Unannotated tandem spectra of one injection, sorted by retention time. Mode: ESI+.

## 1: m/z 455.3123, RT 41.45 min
ABUNDANT, over 40% | 413.4898, 437.4478
LESS ABUNDANT, 10 to 40% | 245.2513, 267.2387, 315.1783, 329.2100, 385.4242, 395.4883, 397.2493, 399.4636, 422.4152, 423.4065, 436.6767, 438.3697

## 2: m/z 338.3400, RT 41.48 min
ABUNDANT, over 40% | 303.3144, 321.3150
LESS ABUNDANT, 10 to 40% | 198.1755, 212.2033, 226.1971, 240.1921, 254.2469, 268.2715, 282.2848, 320.3139
LOW ABUNDANCE, up to 10% | 97.0843, 170.1848, 184.1243, 296.3414

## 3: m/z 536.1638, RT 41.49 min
ABUNDANT, over 40% | 149.0444, 281.0501, 299.0607, 415.0350
LESS ABUNDANT, 10 to 40% | 167.0549, 221.0836, 223.0627, 344.9751, 359.0271
LOW ABUNDANCE, up to 10% | 104.1067, 147.0652, 239.0940, 326.9642, 341.0164

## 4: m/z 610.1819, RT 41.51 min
ABUNDANT, over 40% | 355.0686
LESS ABUNDANT, 10 to 40% | 149.0444, 221.0835, 239.0940, 281.0501, 285.0085, 299.0605, 400.9833
LOW ABUNDANCE, up to 10% | 167.0549, 225.0421, 266.9977, 344.9751, 415.0349, 418.9940

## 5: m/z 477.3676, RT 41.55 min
ABUNDANT, over 40% | 459.5028
LESS ABUNDANT, 10 to 40% | 458.6509, 460.4532
LOW ABUNDANCE, up to 10% | 193.2190, 361.4100, 377.4590, 393.3961, 401.2651, 403.3502, 417.3518, 419.4785, 421.4237, 431.3933, 441.5106

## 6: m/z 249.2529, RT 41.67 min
ABUNDANT, over 40% | 132.0829
LESS ABUNDANT, 10 to 40% | 118.0903, 231.1630
LOW ABUNDANCE, up to 10% | 123.1287, 165.1831, 189.1248, 207.1184, 232.2203

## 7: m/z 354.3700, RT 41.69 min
ABUNDANT, over 40% | 296.3680
LESS ABUNDANT, 10 to 40% | 295.3354, 322.3850, 336.3345, 337.3102
LOW ABUNDANCE, up to 10% | 103.0972, 175.1334, 181.2339, 267.0986, 294.2444, 310.3784, 312.3065, 318.3571, 326.3666

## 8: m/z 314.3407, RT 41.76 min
ABUNDANT, over 40% | 296.3210
LOW ABUNDANCE, up to 10% | 297.2350

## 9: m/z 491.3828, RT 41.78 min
ABUNDANT, over 40% | 473.4197
LESS ABUNDANT, 10 to 40% | 431.4560, 433.3900, 455.4797
LOW ABUNDANCE, up to 10% | 151.1619, 403.1875, 417.4622, 434.3737, 435.2934, 447.4091, 461.4878, 463.5031, 474.4228, 482.8292

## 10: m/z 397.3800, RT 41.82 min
ABUNDANT, over 40% | 379.3610
LESS ABUNDANT, 10 to 40% | 268.2739, 269.2787, 284.3159, 285.3572, 337.3257, 339.3365, 380.3390
LOW ABUNDANCE, up to 10% | 267.3079, 323.3081, 338.3785, 355.3219, 361.3526, 378.4631

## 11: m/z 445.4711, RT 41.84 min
ABUNDANT, over 40% | 132.1153, 314.3685
LESS ABUNDANT, 10 to 40% | 427.3774, 429.1496
LOW ABUNDANCE, up to 10% | 149.1522, 289.1985, 307.1697, 315.2370, 328.4050, 387.3500, 389.2517, 399.3786, 428.3952, 436.9076

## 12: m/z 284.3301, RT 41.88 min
ABUNDANT, over 40% | 224.1347, 266.3030, 267.2021
LESS ABUNDANT, 10 to 40% | 248.2952
LOW ABUNDANCE, up to 10% | 133.1406, 139.0814, 152.2010, 178.1015, 214.2663, 223.2810, 225.0236, 226.1727, 239.1610, 256.2246

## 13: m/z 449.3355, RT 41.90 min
ABUNDANT, over 40% | 431.4319
LESS ABUNDANT, 10 to 40% | 123.1119, 391.4077, 393.3435
LOW ABUNDANCE, up to 10% | 109.0966, 151.0856, 289.1960, 323.3231, 336.3369, 389.4074, 413.4661, 417.4842, 432.5037, 433.1379

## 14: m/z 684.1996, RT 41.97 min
ABUNDANT, over 40% | 341.0165, 355.0688, 359.0273
LESS ABUNDANT, 10 to 40% | 149.0444, 184.0727, 221.0836, 225.0422, 239.0940, 281.0500, 285.0089, 299.0607, 400.9840, 429.0876
LOW ABUNDANCE, up to 10% | 167.0549

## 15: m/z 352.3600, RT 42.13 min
ABUNDANT, over 40% | 317.3580, 335.3778
LESS ABUNDANT, 10 to 40% | 268.2735, 282.2737, 334.3372
LOW ABUNDANCE, up to 10% | 97.0902, 184.1633, 198.2051, 212.1981, 226.2229, 240.2988, 254.2925, 296.3218, 310.3448

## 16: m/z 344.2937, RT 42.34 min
ABUNDANT, over 40% | 327.2290
LESS ABUNDANT, 10 to 40% | 326.2026
LOW ABUNDANCE, up to 10% | 162.1870, 255.1143, 257.2600, 281.2964, 284.1598, 286.3111, 288.2205, 289.1675, 298.8629, 309.0922, 312.3338, 328.1496

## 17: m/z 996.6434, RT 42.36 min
ABUNDANT, over 40% | 255.2670, 834.9766, 936.8390, 978.9971
LESS ABUNDANT, 10 to 40% | 311.3748, 492.5905, 847.2957, 856.5770, 911.4779, 914.3154, 935.4885, 939.3539, 978.1071, 979.8575

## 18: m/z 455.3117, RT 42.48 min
ABUNDANT, over 40% | 399.2816, 437.4153
LESS ABUNDANT, 10 to 40% | 175.0589, 245.1995, 267.2269, 315.2002, 325.2199, 329.1946, 371.2213, 395.2937, 396.4318, 397.4112, 413.4546, 438.4814

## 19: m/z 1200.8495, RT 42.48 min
ABUNDANT, over 40% | 227.1998, 255.2308, 283.2622
LOW ABUNDANCE, up to 10% | 99.0439, 111.0439, 133.0857, 155.0698, 266.1034, 271.2256, 866.5012, 930.6335, 1152.3112, 1158.0415

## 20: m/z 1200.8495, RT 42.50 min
ABUNDANT, over 40% | 255.1981, 283.2359
LESS ABUNDANT, 10 to 40% | 1182.8103, 1183.9523
LOW ABUNDANCE, up to 10% | 387.3851, 415.4668, 513.5245, 701.7089, 735.6212, 797.8605, 866.7159, 887.7574, 1018.7628, 1172.0829

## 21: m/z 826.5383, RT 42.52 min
ABUNDANT, over 40% | 184.0839, 739.6135, 808.6223
LESS ABUNDANT, 10 to 40% | 627.7220, 641.6050, 767.6257, 809.6066
LOW ABUNDANCE, up to 10% | 685.5781, 725.6715, 728.6097, 741.6421, 764.4417, 766.7346, 768.6880

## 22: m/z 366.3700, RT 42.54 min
ABUNDANT, over 40% | 284.3289, 348.3448
LESS ABUNDANT, 10 to 40% | 285.3118, 296.3151, 349.3642
LOW ABUNDANCE, up to 10% | 111.1486, 255.2192, 279.3510, 282.2332, 310.3615, 311.2223, 321.3948, 325.3518, 331.3184

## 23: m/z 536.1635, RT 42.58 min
ABUNDANT, over 40% | 149.0444, 281.0502, 299.0608, 415.0352
LESS ABUNDANT, 10 to 40% | 167.0549, 221.0836, 344.9753, 359.0274
LOW ABUNDANCE, up to 10% | 147.0652, 223.0627, 225.0422, 239.0941, 326.9647, 341.0167

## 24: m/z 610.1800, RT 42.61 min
ABUNDANT, over 40% | 355.0690
LESS ABUNDANT, 10 to 40% | 149.0445, 221.0837, 227.2000, 239.0942, 255.2310, 281.0503, 283.2625, 285.0088, 299.0608
LOW ABUNDANCE, up to 10% | 284.2659, 400.9835, 415.0352, 418.9944

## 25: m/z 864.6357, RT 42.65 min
ABUNDANT, over 40% | 227.1246, 255.1882
LESS ABUNDANT, 10 to 40% | 509.2422, 847.6736
LOW ABUNDANCE, up to 10% | 227.7411, 255.8790, 299.1938, 463.3349, 487.4712, 515.3455, 679.5940, 777.7546, 805.5939, 846.6554

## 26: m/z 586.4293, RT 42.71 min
ABUNDANT, over 40% | 568.5262, 569.4492
LESS ABUNDANT, 10 to 40% | 473.4647, 474.4854, 509.8497, 528.3966, 530.4790, 550.9112, 551.5261
LOW ABUNDANCE, up to 10% | 498.3441, 524.2831, 525.7062, 526.5530, 554.5731

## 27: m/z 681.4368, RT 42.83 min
ABUNDANT, over 40% | 184.0728
LESS ABUNDANT, 10 to 40% | 185.0767, 227.1994, 556.4685, 557.4727
LOW ABUNDANCE, up to 10% | 96.1187, 133.0853, 168.9366, 178.8501, 185.1537, 208.1724, 216.0368, 375.8939, 560.8878

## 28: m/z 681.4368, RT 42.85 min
ABUNDANT, over 40% | 557.6154, 663.4928, 664.4816
LESS ABUNDANT, 10 to 40% | 184.0305, 556.5316, 587.4910, 593.4700, 607.5232, 621.6183, 623.6274, 624.3852, 625.4384, 645.6971, 672.8517

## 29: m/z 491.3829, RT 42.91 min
ABUNDANT, over 40% | 473.4872
LESS ABUNDANT, 10 to 40% | 431.4727, 433.4187, 434.4598, 459.4493, 472.8302, 474.3509, 482.8591
LOW ABUNDANCE, up to 10% | 123.0884, 417.4208, 435.3156, 445.4490, 455.4830, 461.4105

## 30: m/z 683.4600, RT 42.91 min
ABUNDANT, over 40% | 314.3410, 370.4034, 552.6063
LESS ABUNDANT, 10 to 40% | 132.1384, 184.0724, 264.2675
LOW ABUNDANCE, up to 10% | 90.9027, 91.8944, 226.0970, 242.8595, 292.9209, 371.2062, 620.6793, 652.9128

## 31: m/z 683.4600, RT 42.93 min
ABUNDANT, over 40% | 552.6431, 665.5711
LESS ABUNDANT, 10 to 40% | 551.5138, 558.6080, 563.5167, 585.6839, 620.7585, 623.4370, 624.6744, 625.5131, 627.5756, 637.5103, 651.4059, 666.5497

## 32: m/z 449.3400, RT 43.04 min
ABUNDANT, over 40% | 431.4422
LESS ABUNDANT, 10 to 40% | 389.3534, 391.3901, 413.3485
LOW ABUNDANCE, up to 10% | 109.1444, 123.0858, 151.1179, 165.2020, 179.1618, 193.1817, 309.2821, 393.2654, 430.4983, 432.2493

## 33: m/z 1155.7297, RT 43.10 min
ABUNDANT, over 40% | 733.6237, 800.9221, 897.7233, 899.6439, 907.9541, 1035.0264, 1064.3771, 1096.1488, 1103.9806, 1116.6527, 1117.6348, 1123.8298, 1126.1224, 1131.5446

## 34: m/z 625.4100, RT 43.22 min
ABUNDANT, over 40% | 517.4438, 533.4327, 607.4708
LESS ABUNDANT, 10 to 40% | 251.0886, 515.4120, 569.4006
LOW ABUNDANCE, up to 10% | 201.1467, 341.1959, 393.3451, 411.3722, 503.4576, 513.4515, 568.4189, 608.4415

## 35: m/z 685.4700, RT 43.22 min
ABUNDANT, over 40% | 149.0443, 221.0833, 341.0163, 342.0167, 355.0688, 356.0686, 359.0272, 360.0275
LESS ABUNDANT, 10 to 40% | 184.0726, 225.0422, 239.0935, 285.0090, 299.0612, 430.0869

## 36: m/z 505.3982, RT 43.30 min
ABUNDANT, over 40% | 487.4727
LESS ABUNDANT, 10 to 40% | 445.5455, 488.4572
LOW ABUNDANCE, up to 10% | 209.1569, 283.0634, 363.3655, 407.3712, 417.2890, 429.4008, 447.4717, 449.4569, 459.4813, 461.3364, 497.0690

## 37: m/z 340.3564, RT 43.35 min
ABUNDANT, over 40% | 283.2548, 322.2454, 323.3625
LESS ABUNDANT, 10 to 40% | 74.0982, 266.2975, 279.8318, 284.2065, 294.2679, 296.3243, 298.3162, 304.3289, 305.2906
LOW ABUNDANCE, up to 10% | 276.3424, 312.3180

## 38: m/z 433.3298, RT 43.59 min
ABUNDANT, over 40% | 127.0655, 141.0623, 275.0702, 289.0830
LESS ABUNDANT, 10 to 40% | 85.0814, 149.0118, 293.1643, 307.2658, 320.9078, 322.9234, 415.3453
LOW ABUNDANCE, up to 10% | 179.1370, 315.3347, 416.2744

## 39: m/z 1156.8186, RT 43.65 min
ABUNDANT, over 40% | 255.3136, 283.2684, 1140.9847
LESS ABUNDANT, 10 to 40% | 284.2375
LOW ABUNDANCE, up to 10% | 299.3117, 532.5375, 779.6504, 859.4113, 873.4446, 1070.7502, 1092.9244, 1096.4054, 1129.0907, 1140.1973

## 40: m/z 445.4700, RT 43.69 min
ABUNDANT, over 40% | 132.0781, 314.3731
LESS ABUNDANT, 10 to 40% | 389.3721, 427.3952, 429.1182
LOW ABUNDANCE, up to 10% | 139.1637, 141.0532, 177.0735, 189.0872, 287.1023, 289.2859, 307.2147, 328.3436, 428.3686

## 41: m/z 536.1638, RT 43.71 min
ABUNDANT, over 40% | 149.0444, 281.0502, 299.0608, 415.0352
LESS ABUNDANT, 10 to 40% | 167.0549, 221.0836, 341.0167, 344.9751, 359.0273
LOW ABUNDANCE, up to 10% | 147.0650, 223.0629, 239.0939, 326.9642, 503.1065

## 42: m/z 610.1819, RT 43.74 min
ABUNDANT, over 40% | 355.0688
LESS ABUNDANT, 10 to 40% | 149.0444, 221.0837, 239.0941, 281.0502, 285.0087, 299.0607, 400.9834, 415.0351
LOW ABUNDANCE, up to 10% | 167.0548, 266.9983, 344.9753, 418.9938, 489.0540

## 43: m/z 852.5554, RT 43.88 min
ABUNDANT, over 40% | 184.0727, 765.4407
LOW ABUNDANCE, up to 10% | 106.8786, 174.8661, 223.0067, 227.2013, 315.1526, 437.2033, 470.0446, 509.2013, 607.9300, 701.2260, 802.9861, 847.5445

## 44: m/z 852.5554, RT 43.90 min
ABUNDANT, over 40% | 765.5248
LESS ABUNDANT, 10 to 40% | 286.9463, 667.6785, 766.6310, 834.7778
LOW ABUNDANCE, up to 10% | 566.4530, 583.5452, 597.3096, 759.8198, 792.6720, 793.6914, 814.9993, 816.7520, 835.6383

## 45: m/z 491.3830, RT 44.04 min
ABUNDANT, over 40% | 473.4553
LESS ABUNDANT, 10 to 40% | 431.4097, 474.4516, 482.9285
LOW ABUNDANCE, up to 10% | 123.1477, 151.1233, 207.2079, 391.4106, 417.4263, 433.4399, 435.3582, 445.3908, 447.5288, 455.4773

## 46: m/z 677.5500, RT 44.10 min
ABUNDANT, over 40% | 184.0730
LESS ABUNDANT, 10 to 40% | 185.0766, 186.0774
LOW ABUNDANCE, up to 10% | 104.1069, 124.9996

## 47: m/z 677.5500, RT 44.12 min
ABUNDANT, over 40% | 184.0433
LESS ABUNDANT, 10 to 40% | 185.0643, 186.0483, 659.6273
LOW ABUNDANCE, up to 10% | 555.5068, 617.5563, 619.6003, 621.5330, 658.9683, 660.6594

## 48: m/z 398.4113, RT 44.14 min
ABUNDANT, over 40% | 380.4117, 381.3473
LESS ABUNDANT, 10 to 40% | 299.2209, 342.3403, 368.4085
LOW ABUNDANCE, up to 10% | 281.2629, 285.3517, 324.3667, 339.3899, 353.4139, 356.3358, 363.3245, 366.3899, 370.3550

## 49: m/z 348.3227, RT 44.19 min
ABUNDANT, over 40% | 330.3309, 331.3048
LESS ABUNDANT, 10 to 40% | 123.1020, 288.2460, 313.2199
LOW ABUNDANCE, up to 10% | 135.9297, 221.1929, 242.8965, 248.2453, 274.2089, 275.2566, 276.2180, 316.3845, 332.3783

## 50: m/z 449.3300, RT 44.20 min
ABUNDANT, over 40% | 431.4563
LESS ABUNDANT, 10 to 40% | 85.0809, 141.1592, 142.1677, 290.2446, 291.2166, 307.2948, 308.1959, 309.2699, 391.4793
LOW ABUNDANCE, up to 10% | 99.1139, 123.0702, 151.1817, 165.1695

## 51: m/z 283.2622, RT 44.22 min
ABUNDANT, over 40% | 265.1953
LESS ABUNDANT, 10 to 40% | 247.2075, 266.2658
LOW ABUNDANCE, up to 10% | 89.1257, 123.1234, 133.0795, 177.0604, 209.1517, 213.1604, 223.2514, 225.1356, 227.1601, 237.2244, 248.3015

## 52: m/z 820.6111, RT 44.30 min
ABUNDANT, over 40% | 227.1485, 255.2118
LESS ABUNDANT, 10 to 40% | 803.6381
LOW ABUNDANCE, up to 10% | 425.3465, 482.3070, 487.3300, 515.4259, 635.5533, 733.5490, 761.5463, 802.1322, 802.9036

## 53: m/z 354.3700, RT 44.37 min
ABUNDANT, over 40% | 284.3100, 312.3193, 336.3044, 337.2896
LESS ABUNDANT, 10 to 40% | 103.0724, 175.0703, 267.0663, 268.2336, 295.2382, 308.3640, 310.3646
LOW ABUNDANCE, up to 10% | 286.3011, 296.2848, 319.3503

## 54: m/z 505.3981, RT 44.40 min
ABUNDANT, over 40% | 487.4453
LESS ABUNDANT, 10 to 40% | 445.4216, 449.4186, 497.0545
LOW ABUNDANCE, up to 10% | 267.2707, 389.4125, 401.3452, 428.3482, 431.3119, 433.4111, 443.4561, 446.4444, 447.5060, 488.4989

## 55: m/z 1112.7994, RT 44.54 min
ABUNDANT, over 40% | 227.2000, 255.2310, 283.2624
LOW ABUNDANCE, up to 10% | 99.0439, 111.0440, 133.0862, 155.0701

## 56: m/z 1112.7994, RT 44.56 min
ABUNDANT, over 40% | 255.1768, 283.2232
LESS ABUNDANT, 10 to 40% | 227.2439, 1095.8423
LOW ABUNDANCE, up to 10% | 256.0446, 284.0696, 327.3172, 359.2263, 387.4187, 481.3589, 487.4160, 543.4169, 869.6549, 1094.6387

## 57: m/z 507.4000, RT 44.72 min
ABUNDANT, over 40% | 489.5010
LESS ABUNDANT, 10 to 40% | 447.4135, 471.4970, 490.2098
LOW ABUNDANCE, up to 10% | 225.0580, 351.4219, 377.3147, 409.3303, 433.5278, 448.4842, 449.4810, 451.4637, 461.5288, 475.5419

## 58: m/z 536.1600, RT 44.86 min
ABUNDANT, over 40% | 149.0444, 281.0501, 299.0606, 415.0350
LESS ABUNDANT, 10 to 40% | 167.0549, 223.0628, 344.9752, 359.0271
LOW ABUNDANCE, up to 10% | 147.0651, 221.0835, 225.0422, 239.0942, 326.9645, 341.0163

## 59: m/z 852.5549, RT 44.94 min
ABUNDANT, over 40% | 184.0309, 765.5361
LESS ABUNDANT, 10 to 40% | 834.7153
LOW ABUNDANCE, up to 10% | 564.4506, 667.6550, 758.6398, 766.5730, 792.6506, 793.8148, 794.7120, 808.5291, 816.6536, 820.6787, 835.7253

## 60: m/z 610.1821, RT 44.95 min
ABUNDANT, over 40% | 355.0689
LESS ABUNDANT, 10 to 40% | 149.0444, 221.0836, 239.0941, 281.0503, 285.0087, 299.0607, 400.9835
LOW ABUNDANCE, up to 10% | 167.0549, 184.0727, 266.9977, 344.9755, 415.0355, 418.9940

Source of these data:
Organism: Homo sapiens
Mass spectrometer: LTQ Orbitrap Velos
Sample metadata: treatment: mock infection (control); method: lipidomics LC-MS/MS, HSST3 column, positive mode; time: 0 h; material: primary lung fibroblasts
Dataset: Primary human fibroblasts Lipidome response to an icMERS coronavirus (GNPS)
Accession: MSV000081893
